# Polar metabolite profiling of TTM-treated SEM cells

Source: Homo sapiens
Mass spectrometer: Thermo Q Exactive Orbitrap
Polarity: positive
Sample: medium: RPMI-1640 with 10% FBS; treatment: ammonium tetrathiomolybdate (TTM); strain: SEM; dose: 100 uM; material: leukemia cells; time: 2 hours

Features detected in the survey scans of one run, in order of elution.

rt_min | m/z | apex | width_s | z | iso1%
7.70 | 237.087 | 1.4e5 | 8 | - | -
7.72 | 345.081 | 2.4e5 | 29 | - | -
7.74 | 314.135 | 3.4e5 | 22 | - | -
7.74 | 340.125 | 2.0e5 | 12 | - | -
7.74 | 390.104 | 1.8e5 | 52 | - | -
7.74 | 466.157 | 1.4e5 | 7 | - | -
7.76 | 161.056 | 2.3e5 | 8 | - | -
7.76 | 345.093 | 2.3e5 | 22 | - | -
7.76 | 116.068 | 2.2e5 | 8 | - | -
7.78 | 426.989 | 6.4e5 | 15 | - | -
7.78 | 521.114 | 3.7e5 | 13 | - | -
7.78 | 463.060 | 2.2e5 | 10 | - | -
7.78 | 338.087 | 1.7e5 | 10 | - | -
7.78 | 317.098 | 1.6e5 | 8 | - | -
7.79 | 246.059 | 6.7e5 | 12 | - | -
7.79 | 218.114 | 4.4e5 | 12 | - | -
7.79 | 116.075 | 2.4e5 | 15 | - | -
7.79 | 266.067 | 2.2e5 | 28 | - | -
7.81 | 317.107 | 5.7e5 | 21 | - | -
7.81 | 386.996 | 3.2e5 | 20 | - | -
7.81 | 301.151 | 2.8e5 | 12 | - | -
7.81 | 338.145 | 2.1e5 | 28 | - | -
7.81 | 448.971 | 2.1e5 | 10 | - | -
7.81 | 442.963 | 2.1e5 | 8 | - | -
7.81 | 284.197 | 1.9e5 | 16 | - | -
7.81 | 96.081 | 1.7e5 | 26 | - | -
7.81 | 363.093 | 1.4e5 | 14 | - | -
7.83 | 306.076 | 4.7e5 | 23 | - | -
7.83 | 292.114 | 2.9e5 | 8 | - | -
7.83 | 195.038 | 2.6e5 | 14 | - | -
7.83 | 244.130 | 2.6e5 | 21 | - | -
7.83 | 320.135 | 2.3e5 | 16 | - | -
7.83 | 178.123 | 1.7e5 | 13 | - | -
7.83 | 295.212 | 1.5e5 | 6 | - | -
7.85 | 87.092 | 2.2e5 | 98 | - | -
7.87 | 317.079 | 4.8e5 | 8 | - | -
7.87 | 349.125 | 2.0e5 | 10 | - | -
7.87 | 145.170 | 1.6e5 | 14 | - | -
7.89 | 239.103 | 5.0e5 | 48 | - | -
7.89 | 112.095 | 3.2e5 | 179 | - | -
7.89 | 144.175 | 2.2e5 | 70 | - | -
7.91 | 413.111 | 4.5e5 | 7 | - | -
7.91 | 167.053 | 2.6e5 | 7 | - | -
7.91 | 230.140 | 2.5e5 | 120 | - | -
7.93 | 166.051 | 6.3e5 | 32 | - | -
7.93 | 375.084 | 6.1e5 | 8 | - | -
7.93 | 810.135 | 5.9e5 | 18 | - | -
7.93 | 241.022 | 2.7e5 | 5 | - | -
7.95 | 200.104 | 6.6e5 | 39 | - | -
7.95 | 164.144 | 3.5e5 | 237 | - | -
7.95 | 369.072 | 2.8e5 | 7 | - | -
7.95 | 74.024 | 2.5e5 | 9 | - | -
7.97 | 279.119 | 3.6e5 | 33 | - | -
7.97 | 297.109 | 3.2e5 | 75 | - | -
7.97 | 351.141 | 1.9e5 | 22 | - | -
7.99 | 203.054 | 7.6e5 | 16 | - | -
7.99 | 185.049 | 6.7e5 | 7 | - | -
7.99 | 377.100 | 4.8e5 | 14 | - | -
7.99 | 333.060 | 4.6e5 | 28 | - | -
7.99 | 168.043 | 4.2e5 | 15 | - | -
7.99 | 167.053 | 4.2e5 | 8 | - | -
7.99 | 203.085 | 3.4e5 | 13 | - | -
7.99 | 331.045 | 2.9e5 | 10 | - | -
7.99 | 260.125 | 2.8e5 | 46 | - | -
8.01 | 343.114 | 6.6e5 | 31 | - | -
8.01 | 154.044 | 4.9e5 | 37 | - | -
8.01 | 269.077 | 4.6e5 | 69 | - | -
8.01 | 72.045 | 3.6e5 | 31 | - | -
8.01 | 325.104 | 2.7e5 | 45 | - | -
8.01 | 138.032 | 2.5e5 | 8 | - | -
8.02 | 248.096 | 5.3e5 | 25 | - | -
8.02 | 346.094 | 4.5e5 | 18 | - | -
8.02 | 287.096 | 4.0e5 | 21 | - | -
8.02 | 253.082 | 3.9e5 | 41 | - | -
8.02 | 332.109 | 3.9e5 | 39 | - | -
8.02 | 159.150 | 3.0e5 | 97 | - | -
8.02 | 308.134 | 3.0e5 | 11 | - | -
8.02 | 282.061 | 2.7e5 | 11 | - | -
8.02 | 316.114 | 2.7e5 | 39 | - | -
8.02 | 156.150 | 2.5e5 | 38 | - | -
8.04 | 174.085 | 9.2e5 | 13 | - | -
8.04 | 344.099 | 8.6e5 | 20 | - | -
8.04 | 186.054 | 8.1e5 | 16 | - | -
8.04 | 127.051 | 8.0e5 | 14 | - | -
8.04 | 112.040 | 7.6e5 | 60 | - | -
8.04 | 165.055 | 7.2e5 | 15 | - | -
8.04 | 319.114 | 6.5e5 | 39 | - | -
8.04 | 179.082 | 6.1e5 | 44 | - | -
8.04 | 188.092 | 5.7e5 | 36 | - | -
8.04 | 221.066 | 5.3e5 | 16 | - | -
8.04 | 348.130 | 5.2e5 | 44 | - | -
8.04 | 404.120 | 5.1e5 | 32 | - | -
8.04 | 305.112 | 5.1e5 | 10 | - | -
8.04 | 363.050 | 5.0e5 | 14 | - | -
8.04 | 206.066 | 4.9e5 | 20 | - | -
8.04 | 415.136 | 4.8e5 | 17 | - | -
8.04 | 283.093 | 4.7e5 | 39 | - | -
8.04 | 258.061 | 4.4e5 | 11 | - | -
8.04 | 263.096 | 4.3e5 | 28 | - | -
8.04 | 194.085 | 4.0e5 | 84 | - | -
